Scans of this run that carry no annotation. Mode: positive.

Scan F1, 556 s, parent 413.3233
[91.053,0.07], [125.060,0.12], [134.913,0.07], [153.056,0.06], [160.068,0.07]
[169.114,0.08], [172.061,0.09], [184.072,0.09], [227.130,0.30], [269.224,0.06]
[284.189,0.14], [302.196,0.07], [303.235,0.07], [331.331,0.07], [371.253,0.14]
[373.258,0.08], [386.319,0.08], [395.306,0.08], [395.351,0.09], [403.322,0.06]
[411.159,0.07], [413.324,1.00]

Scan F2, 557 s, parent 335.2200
[137.136,0.04], [168.030,0.03], [223.100,0.03], [224.094,0.08], [273.215,0.03]
[274.228,0.05], [293.178,0.04], [295.210,0.03], [297.229,0.03], [317.281,0.05]
[319.308,0.05], [333.170,0.16], [333.279,0.04], [333.368,0.03], [335.221,1.00]

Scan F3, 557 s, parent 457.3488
[159.116,0.06], [171.061,0.05], [181.125,0.06], [207.175,0.06], [209.153,0.05]
[209.194,0.08], [210.191,0.05], [237.220,0.04], [241.159,0.06], [243.238,0.06]
[249.171,0.07], [251.237,0.44], [252.242,0.18], [317.902,0.06], [423.325,0.05]
[435.370,0.06], [441.322,0.07], [449.820,0.07], [453.789,0.06], [454.834,0.05]
[455.324,0.18], [457.351,1.00]

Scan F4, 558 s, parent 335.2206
[123.118,0.03], [150.065,0.02], [168.030,0.04], [194.037,0.02], [211.081,0.02]
[223.099,0.03], [224.091,0.04], [273.215,0.02], [274.219,0.02], [277.250,0.02]
[293.179,0.03], [295.208,0.02], [317.279,0.02], [319.309,0.03], [333.166,0.18]
[333.280,0.03], [333.330,0.03], [335.220,1.00]

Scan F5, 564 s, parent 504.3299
[162.127,0.05], [163.115,0.04], [181.120,0.04], [184.075,0.07], [190.123,0.09]
[191.105,0.04], [208.133,0.06], [216.106,0.04], [236.131,0.08], [251.237,0.27]
[252.242,0.07], [253.244,0.03], [254.137,0.05], [277.217,0.04], [305.173,0.04]
[332.184,0.13], [392.207,0.12], [444.306,0.14], [445.318,0.06], [489.114,0.03]
[502.317,0.09], [504.331,1.00]

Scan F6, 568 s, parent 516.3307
[115.014,0.07], [139.076,0.11], [147.116,0.08], [149.054,0.10], [174.125,0.10]
[175.114,0.12], [184.073,0.22], [195.062,0.15], [202.127,0.23], [213.075,0.33]
[220.130,0.14], [230.114,0.10], [231.091,0.12], [248.131,0.14], [251.250,0.08]
[263.241,0.09], [265.252,0.10], [266.136,0.13], [275.173,0.15], [392.185,0.08]
[404.203,0.14], [516.329,1.00]

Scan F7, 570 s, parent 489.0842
[110.930,0.09], [119.089,0.09], [121.101,0.06], [123.960,0.09], [149.023,1.00]
[150.027,0.13], [172.958,0.11], [183.145,0.08], [184.076,0.06], [194.059,0.09]
[211.095,0.09], [245.079,0.08], [251.235,0.19], [273.225,0.05], [299.123,0.07]
[319.233,0.08], [343.274,0.09], [347.263,0.05], [417.028,0.16], [419.021,0.12]
[489.082,0.44]

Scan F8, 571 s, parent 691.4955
[93.082,0.07], [145.058,0.06], [168.074,0.07], [184.073,1.00], [185.079,0.14]
[186.074,0.07], [245.121,0.10], [254.149,0.08], [295.146,0.06], [313.264,0.06]
[318.168,0.10], [362.233,0.06], [378.263,0.07], [379.222,0.06], [473.297,0.09]
[549.495,0.10], [561.416,0.06], [629.405,0.08], [688.395,0.09], [689.432,0.29]
[689.555,0.07], [691.493,0.79]

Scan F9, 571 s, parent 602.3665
[228.141,0.08], [229.122,0.06], [246.150,0.25], [250.138,0.06], [253.138,0.06]
[274.142,0.13], [275.208,0.06], [281.132,0.07], [292.151,0.08], [311.252,0.06]
[333.172,0.06], [370.199,0.08], [430.219,0.15], [431.218,0.06], [482.317,0.08]
[483.325,0.08], [486.287,0.06], [490.240,0.09], [501.240,0.06], [542.341,0.10]
[543.344,0.05], [602.367,1.00]

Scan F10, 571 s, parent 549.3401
[149.025,0.08], [184.075,0.07], [188.107,0.08], [189.134,0.07], [190.121,0.11]
[207.067,0.06], [241.066,0.07], [242.193,0.06], [248.127,0.08], [258.151,0.09]
[259.168,0.07], [273.221,0.07], [276.163,0.12], [299.052,0.06], [301.138,0.12]
[371.294,0.09], [377.198,0.17], [378.225,0.10], [434.282,0.07], [535.628,0.07]
[546.367,0.10], [549.338,1.00]

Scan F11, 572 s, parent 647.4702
[146.109,0.07], [166.121,0.06], [175.133,0.06], [184.073,0.33], [194.155,0.06]
[270.188,0.05], [289.170,0.04], [309.278,0.06], [327.105,0.06], [333.166,0.07]
[335.196,0.06], [337.107,0.08], [339.248,0.13], [362.210,0.07], [363.183,0.07]
[508.430,0.06], [541.396,0.07], [627.529,0.05], [631.446,0.07], [644.465,0.07]
[645.504,0.07], [647.471,1.00]

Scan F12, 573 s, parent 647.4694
[104.979,0.06], [137.103,0.08], [168.077,0.10], [184.073,0.11], [195.148,0.06]
[204.155,0.07], [291.212,0.06], [333.163,0.09], [337.112,0.05], [353.295,0.06]
[359.199,0.07], [377.303,0.07], [430.291,0.10], [446.850,0.07], [472.231,0.07]
[529.278,0.05], [644.501,0.05], [645.386,0.06], [645.461,0.06], [647.468,1.00]

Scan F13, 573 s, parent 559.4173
[125.130,0.07], [151.112,0.05], [184.069,0.09], [225.050,0.05], [226.056,0.06]
[267.013,0.07], [297.078,0.07], [301.054,0.06], [311.249,0.05], [333.160,0.05]
[371.086,0.08], [373.108,0.05], [441.338,0.05], [448.200,0.07], [497.362,0.06]
[552.373,0.07], [559.418,1.00]

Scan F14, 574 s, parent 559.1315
[111.078,0.03], [149.021,0.04], [163.111,0.04], [184.071,0.08], [207.030,0.05]
[223.063,0.06], [225.056,0.04], [226.112,0.04], [227.036,0.05], [283.049,0.03]
[285.010,0.05], [301.055,0.05], [317.196,0.04], [333.170,0.04], [358.070,0.05]
[371.100,0.04], [373.097,0.06], [374.102,0.04], [378.331,0.03], [420.785,0.04]
[553.359,0.03], [559.130,1.00]

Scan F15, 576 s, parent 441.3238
[95.087,0.05], [109.065,0.16], [121.066,0.04], [137.060,0.10], [147.081,0.04]
[153.055,0.17], [153.094,0.04], [181.050,1.00], [182.052,0.09], [184.076,0.06]
[188.025,0.05], [199.061,0.71], [200.064,0.15], [201.125,0.08], [236.220,0.05]
[245.074,0.05], [311.175,0.08], [313.266,0.05], [329.250,0.04], [426.376,0.05]
[439.315,0.08], [441.325,0.09]

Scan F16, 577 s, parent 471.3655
[152.090,0.07], [157.098,0.05], [175.083,0.09], [184.076,0.05], [210.056,0.06]
[260.211,0.07], [331.262,0.10], [349.271,0.13], [452.286,0.08], [469.163,0.05]
[469.299,0.05], [469.358,0.08], [471.363,1.00]

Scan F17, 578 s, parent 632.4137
[184.081,0.15], [205.088,0.20], [223.096,0.14], [251.090,0.41], [269.100,0.28]
[335.265,0.16], [351.102,0.14], [383.303,0.12], [403.207,0.30], [444.193,0.13]
[460.267,0.40], [463.229,0.42], [466.772,0.12], [515.336,0.29], [573.394,0.13]
[575.355,0.32], [576.352,0.18], [629.331,0.13], [629.394,0.14], [629.427,0.12]
[630.398,0.37], [632.412,1.00]

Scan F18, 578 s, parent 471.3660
[119.097,0.07], [142.025,0.07], [178.075,0.06], [194.050,0.06], [225.077,0.04]
[227.236,0.08], [228.238,0.06], [251.048,0.07], [257.246,0.09], [265.252,0.09]
[331.262,0.10], [349.271,0.04], [451.357,0.07], [456.348,0.04], [469.215,0.07]
[469.340,0.06], [469.428,0.06], [469.467,0.06], [471.368,1.00]

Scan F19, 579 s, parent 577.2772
[121.052,0.08], [150.075,0.09], [173.135,0.08], [178.123,0.08], [184.075,0.11]
[185.073,0.10], [186.064,0.07], [256.128,0.12], [260.109,0.08], [287.230,0.14]
[307.203,0.10], [309.210,0.08], [317.244,0.13], [337.137,0.09], [367.215,0.13]
[464.303,0.08], [507.345,0.08], [521.198,0.12], [521.397,0.14], [574.370,0.11]
[575.394,0.08], [577.276,1.00]

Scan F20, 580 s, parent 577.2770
[152.076,0.07], [184.074,0.15], [188.112,0.07], [203.071,0.08], [265.253,0.08]
[269.139,0.06], [297.221,0.08], [317.168,0.06], [325.210,0.10], [333.158,0.06]
[417.781,0.06], [431.300,0.06], [447.134,0.08], [448.147,0.07], [449.769,0.06]
[450.148,0.06], [464.296,0.06], [484.883,0.06], [521.401,0.09], [557.799,0.06]
[575.346,0.09], [577.277,1.00]

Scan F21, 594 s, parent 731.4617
[168.080,0.13], [169.083,0.08], [173.021,0.06], [184.074,1.00], [185.078,0.16]
[281.092,0.07], [311.261,0.06], [359.258,0.10], [378.283,0.07], [415.266,0.09]
[449.284,0.06], [499.283,0.06], [534.969,0.06], [558.305,0.10], [559.309,0.10]
[587.531,0.08], [591.573,0.07], [610.401,0.07], [669.468,0.06], [670.424,0.19]
[671.438,0.07], [731.465,0.49]

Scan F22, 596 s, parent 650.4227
[184.076,0.27], [201.082,0.10], [268.268,0.08], [284.150,0.09], [312.215,0.11]
[326.162,0.08], [337.105,0.20], [338.110,0.10], [344.168,0.10], [385.233,0.12]
[393.273,0.08], [438.306,0.13], [460.332,0.09], [478.272,0.13], [479.283,0.14]
[568.410,0.13], [569.425,0.08], [590.401,0.17], [591.406,0.08], [648.371,0.09]
[648.496,0.09], [650.422,1.00]

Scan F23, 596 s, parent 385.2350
[107.089,0.08], [157.107,0.06], [158.098,0.05], [184.076,0.19], [185.080,0.08]
[186.135,0.08], [211.142,0.07], [223.149,0.06], [226.166,0.07], [252.178,0.05]
[293.286,0.12], [316.770,0.07], [360.355,0.07], [364.310,0.16], [365.312,0.07]
[367.316,0.07], [383.194,0.05], [383.297,0.17], [385.235,1.00]

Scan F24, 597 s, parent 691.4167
[125.000,0.05], [140.044,0.05], [174.085,0.05], [183.869,0.04], [184.074,1.00]
[185.082,0.09], [192.140,0.04], [206.143,0.06], [220.172,0.05], [267.149,0.06]
[302.203,0.05], [333.164,0.13], [337.104,0.04], [381.311,0.08], [547.516,0.05]
[549.492,0.04], [550.487,0.05], [687.459,0.05], [688.619,0.06], [689.433,0.05]
[689.482,0.06], [691.420,0.93]

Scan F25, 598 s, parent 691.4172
[117.075,0.03], [120.115,0.03], [124.999,0.05], [156.035,0.04], [184.074,0.87]
[185.077,0.05], [208.078,0.03], [228.118,0.03], [281.306,0.03], [298.176,0.04]
[327.303,0.03], [333.167,0.05], [334.167,0.10], [419.168,0.03], [509.453,0.04]
[549.498,0.04], [550.493,0.05], [558.372,0.04], [687.462,0.05], [688.495,0.03]
[689.479,0.04], [691.418,1.00]

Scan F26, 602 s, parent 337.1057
[109.105,0.09], [156.147,0.09], [254.302,0.07], [279.266,0.06], [293.177,0.08]
[300.869,0.06], [319.295,0.17], [335.172,0.07], [337.107,1.00]

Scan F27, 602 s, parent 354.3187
[97.046,0.07], [101.041,0.08], [113.083,0.18], [131.085,0.08], [139.113,0.08]
[163.114,0.09], [222.245,0.08], [228.187,0.11], [253.287,0.09], [261.915,0.08]
[295.282,0.12], [296.285,0.11], [313.254,0.14], [313.294,0.40], [314.293,0.13]
[315.291,0.09], [331.302,1.00], [332.303,0.31], [334.315,0.07], [338.343,0.08]
[352.327,0.09], [354.319,0.37]

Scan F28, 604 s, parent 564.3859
[156.065,0.10], [174.075,0.08], [184.073,0.08], [197.086,0.08], [212.124,0.08]
[226.178,0.07], [240.119,0.25], [241.128,0.09], [258.134,0.67], [259.136,0.10]
[282.282,0.09], [296.122,0.07], [322.196,0.20], [348.248,0.15], [370.259,0.14]
[371.265,0.09], [392.239,0.23], [451.237,0.09], [482.379,0.17], [504.364,0.17]
[561.391,0.08], [564.385,1.00]

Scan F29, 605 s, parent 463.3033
[109.103,0.05], [133.102,0.03], [299.198,0.03], [325.277,0.04], [460.316,0.03]
[461.254,0.04], [461.328,0.03], [463.302,1.00]

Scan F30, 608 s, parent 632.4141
[135.119,0.09], [165.089,0.09], [168.078,0.08], [205.086,0.16], [211.095,0.20]
[244.133,0.15], [262.145,0.12], [266.138,0.13], [293.171,0.12], [308.153,0.14]
[337.119,0.09], [348.160,0.11], [357.256,0.08], [413.261,0.08], [460.265,0.11]
[520.293,0.08], [572.392,0.25], [573.395,0.08], [629.415,0.14], [630.397,0.35]
[630.451,0.09], [632.412,1.00]

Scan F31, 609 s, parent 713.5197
[94.067,0.06], [125.002,0.07], [146.986,0.05], [166.084,0.05], [184.074,1.00]
[185.075,0.19], [215.140,0.05], [226.104,0.09], [251.183,0.05], [282.170,0.05]
[306.176,0.08], [316.230,0.06], [365.193,0.06], [366.193,0.07], [421.271,0.08]
[430.298,0.07], [447.296,0.07], [463.302,0.06], [541.324,0.06], [542.345,0.08]
[656.418,0.07], [711.540,0.05]

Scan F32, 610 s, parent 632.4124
[183.073,0.12], [216.101,0.10], [223.141,0.08], [238.144,0.08], [244.130,0.13]
[248.128,0.16], [284.143,0.12], [293.172,0.21], [294.183,0.08], [333.190,0.07]
[345.171,0.07], [353.175,0.08], [449.400,0.08], [458.253,0.10], [462.806,0.09]
[465.312,0.09], [520.288,0.09], [570.379,0.22], [572.400,0.09], [629.430,0.25]
[630.398,0.31], [632.412,1.00]

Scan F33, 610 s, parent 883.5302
[132.094,0.05], [168.082,0.06], [184.073,0.39], [328.304,0.06], [369.254,0.08]
[416.177,0.06], [452.319,0.05], [463.300,0.08], [465.313,0.06], [467.343,0.05]
[481.335,0.05], [549.337,0.06], [576.387,0.07], [577.363,0.06], [591.389,0.05]
[624.595,0.05], [661.436,0.07], [825.437,0.05], [879.593,0.05], [880.582,0.11]
[881.574,0.05], [883.535,1.00]

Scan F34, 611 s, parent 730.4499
[168.079,0.16], [184.074,0.54], [260.164,0.18], [272.164,0.12], [282.147,0.15]
[300.161,0.25], [301.172,0.08], [306.170,0.13], [318.171,0.14], [319.172,0.07]
[329.165,0.07], [339.293,0.10], [346.165,0.17], [366.192,0.08], [498.277,0.10]
[558.300,0.07], [610.404,0.11], [670.427,0.24], [671.438,0.11], [672.439,0.08]
[673.442,0.07], [730.449,1.00]

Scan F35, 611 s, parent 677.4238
[125.025,0.07], [147.084,0.10], [184.075,0.12], [279.088,0.13], [311.255,0.10]
[393.156,0.20], [397.187,0.08], [487.264,0.08], [503.326,0.08], [505.280,0.17]
[505.345,0.08], [506.283,0.13], [548.393,0.10], [549.401,0.08], [565.301,0.15]
[576.377,0.08], [618.405,0.09], [674.464,0.13], [675.422,0.12], [675.463,0.14]
[675.553,0.08], [677.423,1.00]

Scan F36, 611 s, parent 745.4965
[124.999,0.10], [168.078,0.58], [184.075,1.00], [185.077,0.12], [323.114,0.08]
[359.259,0.16], [379.216,0.07], [392.295,0.08], [480.305,0.07], [528.322,0.07]
[609.520,0.11], [663.486,0.14], [685.469,0.16], [686.475,0.11], [732.523,0.07]
[741.513,0.08], [741.575,0.06], [742.510,0.06], [742.573,0.07], [743.488,0.07]
[743.577,0.08], [745.495,0.64]

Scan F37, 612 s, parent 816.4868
[104.108,0.06], [146.980,0.13], [168.080,0.11], [184.073,1.00], [185.079,0.10]
[208.004,0.06], [308.165,0.06], [310.185,0.09], [326.174,0.06], [332.179,0.05]
[344.188,0.07], [354.168,0.05], [372.179,0.05], [505.344,0.06], [557.305,0.06]
[632.559,0.07], [633.564,0.05], [756.463,0.09], [759.490,0.05], [813.539,0.07]
[814.565,0.08], [816.485,0.42]

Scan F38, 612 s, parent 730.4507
[168.077,0.09], [184.073,0.69], [254.155,0.11], [255.136,0.07], [260.168,0.13]
[272.161,0.10], [273.144,0.09], [300.159,0.25], [306.168,0.25], [318.172,0.24]
[324.180,0.08], [328.156,0.12], [346.166,0.24], [364.178,0.07], [531.293,0.07]
[558.302,0.08], [560.322,0.18], [611.409,0.10], [670.422,0.25], [671.435,0.12]
[672.430,0.07], [730.451,1.00]

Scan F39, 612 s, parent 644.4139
[207.134,0.08], [229.122,0.06], [234.150,0.17], [256.133,0.08], [261.111,0.05]
[262.148,0.05], [274.145,0.22], [280.154,0.08], [302.138,0.14], [320.153,0.22]
[321.155,0.06], [333.169,0.05], [337.106,0.07], [472.267,0.17], [474.279,0.10]
[532.285,0.05], [534.302,0.08], [584.391,0.15], [585.397,0.07], [586.411,0.09]
[587.400,0.06], [644.413,1.00]

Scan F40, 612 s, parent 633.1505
[154.076,0.06], [184.073,0.08], [223.067,0.11], [224.057,0.06], [225.061,0.08]
[248.126,0.16], [266.141,0.11], [287.006,0.06], [293.177,0.29], [294.177,0.06]
[361.024,0.06], [372.108,0.08], [373.097,0.15], [375.107,0.07], [379.210,0.08]
[389.210,0.07], [447.143,0.09], [491.334,0.08], [569.428,0.09], [630.408,0.11]
[631.399,0.19], [633.152,1.00]

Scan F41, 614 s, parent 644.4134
[207.136,0.16], [216.137,0.08], [234.148,0.31], [246.148,0.13], [256.131,0.17]
[262.142,0.12], [280.155,0.24], [292.156,0.09], [302.136,0.20], [320.151,0.14]
[362.157,0.08], [391.211,0.08], [472.268,0.17], [473.272,0.09], [474.283,0.12]
[532.286,0.12], [534.302,0.11], [584.391,0.23], [585.393,0.12], [586.404,0.19]
[587.412,0.08], [644.413,1.00]

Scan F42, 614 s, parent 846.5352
[184.073,1.00], [185.073,0.12], [196.072,0.07], [200.091,0.06], [258.127,0.06]
[450.224,0.06], [456.305,0.04], [528.314,0.05], [563.352,0.07], [564.353,0.05]
[617.329,0.11], [677.359,0.07], [729.459,0.05], [730.462,0.06], [786.517,0.10]
[789.476,0.08], [790.475,0.05], [811.510,0.07], [843.528,0.11], [844.526,0.14]
[844.613,0.12], [846.530,0.43]

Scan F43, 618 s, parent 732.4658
[168.078,0.09], [184.075,0.60], [242.161,0.08], [261.169,0.07], [279.160,0.06]
[300.158,0.07], [306.168,0.22], [307.176,0.08], [346.164,0.11], [359.252,0.07]
[379.215,0.08], [440.273,0.07], [500.294,0.07], [559.342,0.10], [560.324,0.09]
[573.481,0.07], [612.430,0.11], [670.422,0.08], [672.441,0.17], [730.451,0.36]
[730.582,0.07], [732.467,1.00]

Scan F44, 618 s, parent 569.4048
[153.057,0.09], [161.060,0.27], [163.076,0.34], [179.072,0.14], [181.051,0.35]
[191.072,0.08], [207.066,0.23], [208.070,0.09], [209.081,0.29], [223.099,0.12]
[225.077,0.15], [235.061,0.26], [236.063,0.11], [253.071,1.00], [254.073,0.20]
[271.080,0.21], [284.130,0.09], [309.133,0.46], [310.135,0.10], [327.143,0.38]
[328.140,0.08], [567.363,0.09]

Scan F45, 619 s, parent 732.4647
[117.093,0.11], [168.081,0.10], [184.074,0.54], [204.153,0.07], [242.153,0.11]
[243.157,0.10], [288.163,0.17], [306.170,0.14], [346.163,0.08], [390.196,0.06]
[448.196,0.08], [477.320,0.09], [500.302,0.11], [560.324,0.12], [612.422,0.13]
[672.448,0.10], [673.451,0.07], [728.486,0.08], [729.488,0.08], [730.451,0.20]
[730.578,0.14], [732.467,1.00]

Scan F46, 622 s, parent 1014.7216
[477.320,0.15], [478.321,0.05], [500.371,0.04], [558.376,0.16], [559.381,0.06]
[560.393,1.00], [561.396,0.30], [562.399,0.09], [563.354,0.13], [564.367,0.04]

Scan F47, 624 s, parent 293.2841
[113.099,0.09], [155.109,0.06], [167.109,0.08], [191.178,0.08], [195.175,0.06]
[219.208,0.12], [221.111,0.06], [222.122,0.07], [237.232,0.07], [250.223,0.08]
[255.270,0.14], [275.268,0.11], [291.268,0.28], [293.284,1.00]

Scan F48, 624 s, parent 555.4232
[163.115,0.17], [178.121,0.15], [206.117,0.20], [216.099,0.23], [218.121,0.16]
[236.129,1.00], [252.124,0.14], [254.139,0.45], [303.154,0.19], [317.188,0.16]
[336.143,0.13], [366.261,0.48], [367.264,0.14], [369.235,0.21], [386.236,0.25]
[388.248,0.24], [391.282,0.81], [392.289,0.17], [443.294,0.16], [448.262,0.18]
[498.342,0.14], [500.375,0.25]

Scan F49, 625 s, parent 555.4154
[113.055,0.08], [147.080,0.08], [163.115,0.11], [181.120,0.09], [183.070,0.08]
[190.123,0.12], [211.100,0.09], [234.109,0.11], [236.130,0.42], [237.134,0.10]
[254.141,0.25], [279.155,0.25], [331.155,0.09], [366.261,0.17], [367.266,0.18]
[386.232,0.13], [388.242,0.14], [391.281,0.69], [392.281,0.30], [443.285,0.15]
[448.263,0.12], [555.413,1.00]

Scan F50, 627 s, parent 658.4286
[219.138,0.05], [228.138,0.09], [246.148,0.16], [247.133,0.06], [256.133,0.08]
[269.150,0.04], [274.144,0.11], [292.155,0.14], [293.155,0.05], [311.169,0.04]
[314.136,0.04], [353.204,0.05], [374.154,0.06], [426.264,0.10], [443.318,0.03]
[465.332,0.04], [486.284,0.11], [487.290,0.04], [538.386,0.06], [598.405,0.10]
[599.420,0.05], [658.429,1.00]

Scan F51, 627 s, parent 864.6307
[184.074,0.07], [301.139,0.02], [362.230,0.06], [365.186,0.03], [413.268,0.07]
[472.341,0.08], [473.343,0.03], [474.355,1.00], [475.358,0.24], [476.360,0.04]
[477.319,0.30], [478.323,0.14], [479.338,0.04], [495.301,0.02], [861.552,0.02]

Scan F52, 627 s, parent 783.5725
[184.073,0.32], [185.076,0.05], [245.080,0.02], [301.141,0.10], [302.140,0.03]
[337.098,0.02], [391.283,0.28], [392.285,0.08], [393.298,1.00], [394.301,0.19]
[395.311,0.05], [413.267,0.60], [414.270,0.23], [415.271,0.04], [474.351,0.05]
[597.530,0.02], [750.548,0.02], [779.624,0.03], [780.588,0.06], [781.597,0.04]

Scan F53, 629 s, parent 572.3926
[174.126,0.02], [175.111,0.05], [177.086,0.02], [182.193,0.02], [202.124,0.12]
[203.125,0.04], [220.132,0.06], [230.117,0.03], [231.128,0.02], [248.129,0.09]
[249.133,0.02], [266.140,0.05], [288.122,0.04], [317.175,0.02], [348.140,0.04]
[400.246,0.14], [401.251,0.05], [460.268,0.08], [461.268,0.04], [512.370,0.05]
[569.427,0.02], [572.392,1.00]

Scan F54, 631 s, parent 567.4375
[119.050,0.06], [147.122,0.06], [174.130,0.08], [175.114,0.15], [193.124,0.10]
[202.124,0.58], [220.132,0.37], [221.121,0.08], [230.118,0.11], [248.129,0.83]
[249.133,0.18], [266.139,1.00], [267.142,0.27], [281.142,0.07], [288.121,0.07]
[302.047,0.07], [348.140,0.09], [378.264,0.38], [379.267,0.24], [400.246,0.21]
[460.266,0.14], [512.367,0.10]

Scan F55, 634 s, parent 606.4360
[150.103,0.05], [174.129,0.06], [189.128,0.08], [190.123,0.11], [199.109,0.07]
[216.142,0.06], [217.121,0.15], [218.127,0.08], [234.147,0.10], [235.135,0.08]
[236.135,0.07], [258.149,0.12], [276.160,0.40], [286.150,0.05], [304.152,0.06]
[322.164,0.12], [336.181,0.16], [364.256,0.06], [382.192,0.06], [434.290,0.09]
[604.485,0.06], [606.434,1.00]

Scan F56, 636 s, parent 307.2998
[109.101,0.04], [147.113,0.03], [167.145,0.03], [181.155,0.04], [213.242,0.03]
[217.084,0.04], [272.882,0.03], [290.362,0.03], [304.297,0.06], [305.156,0.07]
[305.246,0.03], [305.302,0.11], [307.301,1.00]

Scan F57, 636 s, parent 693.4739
[164.071,0.08], [184.074,0.97], [211.062,0.13], [219.062,0.08], [228.087,0.24]
[256.154,0.08], [284.152,0.19], [285.157,0.09], [325.095,0.19], [367.141,0.09]
[386.220,0.10], [390.269,0.10], [450.280,0.08], [468.219,0.08], [520.323,0.19]
[581.360,0.08], [610.472,0.09], [632.448,0.20], [633.450,0.10], [690.467,0.07]
[690.552,0.08], [693.474,1.00]

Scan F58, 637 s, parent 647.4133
[235.132,0.30], [253.149,0.09], [262.144,0.07], [263.132,0.17], [264.133,0.08]
[281.138,0.13], [307.301,0.18], [308.303,0.17], [333.169,0.10], [337.108,0.12]
[344.182,0.09], [392.276,0.09], [415.254,0.11], [423.160,0.08], [475.265,0.11]
[535.287,0.08], [587.394,0.07], [588.385,0.09], [643.430,0.07], [645.436,0.13]
[645.474,0.10], [647.412,1.00]

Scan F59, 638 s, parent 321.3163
[93.071,0.08], [122.109,0.09], [155.109,1.00], [156.115,0.09], [183.139,0.36]
[219.214,0.06], [303.299,0.05], [305.282,0.09], [319.301,0.19], [321.320,0.16]

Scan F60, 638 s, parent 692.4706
[182.076,0.05], [184.073,0.25], [211.062,0.06], [228.085,0.07], [233.183,0.04]
[266.137,0.05], [340.210,0.07], [360.327,0.04], [386.213,0.04], [390.258,0.05]
[450.278,0.09], [520.321,0.10], [521.323,0.06], [580.343,0.09], [581.345,0.06]
[610.468,0.04], [632.452,0.22], [633.455,0.06], [634.459,0.05], [689.512,0.16]
[690.523,0.08], [692.472,1.00]

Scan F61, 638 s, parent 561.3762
[185.083,0.09], [191.109,0.07], [209.118,0.10], [223.099,0.13], [223.207,0.24]
[224.210,0.07], [226.167,0.10], [235.138,0.09], [237.113,0.12], [281.139,0.06]
[281.292,0.09], [381.332,0.10], [449.249,0.18], [475.355,0.06], [542.484,0.06]
[558.359,0.07], [558.407,0.10], [558.454,0.09], [559.384,0.11], [559.517,0.15]
[561.377,1.00]

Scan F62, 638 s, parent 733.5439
[123.121,0.07], [137.138,0.06], [168.077,0.06], [184.074,0.43], [185.076,0.13]
[200.089,0.06], [280.301,0.05], [311.248,0.05], [328.272,0.06], [359.258,0.09]
[378.271,0.09], [384.272,0.06], [572.391,0.08], [573.400,0.05], [591.547,0.05]
[612.636,0.06], [640.930,0.06], [729.590,0.07], [730.534,0.06], [731.435,0.05]
[731.488,0.09], [733.543,1.00]

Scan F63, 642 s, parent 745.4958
[168.078,0.29], [184.073,0.55], [249.157,0.11], [300.166,0.08], [330.221,0.06]
[359.259,0.08], [379.222,0.39], [380.223,0.08], [392.297,0.09], [469.356,0.07]
[491.351,0.20], [492.343,0.07], [573.351,0.09], [603.465,0.14], [626.468,0.07]
[663.491,0.08], [664.490,0.06], [685.482,0.28], [686.475,0.14], [742.483,0.07]
[742.572,0.10], [745.496,1.00]

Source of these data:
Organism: Tunicata
Acquired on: Bruker Maxis qTOF
Preparation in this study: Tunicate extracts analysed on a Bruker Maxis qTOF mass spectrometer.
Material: tunicate extract
Setting: South Africa marine collection
Method: Bruker Maxis qTOF
Data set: South African Tunicate Collection
